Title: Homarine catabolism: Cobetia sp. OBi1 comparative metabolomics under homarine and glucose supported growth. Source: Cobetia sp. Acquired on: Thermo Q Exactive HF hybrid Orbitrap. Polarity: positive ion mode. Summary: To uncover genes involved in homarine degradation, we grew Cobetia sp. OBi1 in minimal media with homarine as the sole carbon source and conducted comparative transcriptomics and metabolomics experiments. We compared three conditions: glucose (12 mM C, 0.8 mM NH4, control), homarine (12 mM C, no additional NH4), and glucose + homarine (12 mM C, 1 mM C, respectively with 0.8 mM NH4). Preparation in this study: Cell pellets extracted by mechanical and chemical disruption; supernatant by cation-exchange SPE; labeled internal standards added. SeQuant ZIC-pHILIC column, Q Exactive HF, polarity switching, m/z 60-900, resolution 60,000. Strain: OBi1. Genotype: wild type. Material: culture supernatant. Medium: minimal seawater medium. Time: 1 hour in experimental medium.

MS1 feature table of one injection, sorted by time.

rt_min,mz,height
7.29,354.051,1.4e5
7.29,131.163,1.4e5
7.29,91.055,6.2e4
7.29,126.078,4.5e4
7.29,131.082,4.0e4
7.29,95.086,3.9e4
7.30,60.045,2.0e5
7.30,376.141,7.6e4
7.30,93.045,5.8e4
7.30,150.965,4.8e4
7.30,141.139,3.6e4
7.32,135.011,3.1e4
7.32,375.157,3.0e4
7.33,100.937,9.6e4
7.33,180.381,7.5e4
7.33,115.948,6.9e4
7.33,181.645,6.7e4
7.33,140.062,4.4e4
7.33,84.045,3.3e4
7.33,160.097,3.2e4
7.33,124.023,2.7e4
7.35,71.061,1.8e5
7.35,172.116,1.2e5
7.35,191.111,7.1e4
7.35,399.109,5.8e4
7.35,220.134,5.7e4
7.35,108.081,4.9e4
7.35,152.082,4.1e4
7.35,101.108,4.0e4
7.35,67.042,3.9e4
7.35,117.103,2.3e4
7.36,164.054,8.1e4
7.36,128.071,5.3e4
7.36,227.394,4.7e4
7.36,230.093,4.6e4
7.36,216.113,3.8e4
7.36,152.071,3.8e4
7.36,217.108,3.6e4
7.38,173.092,1.1e5
7.38,125.107,5.4e4
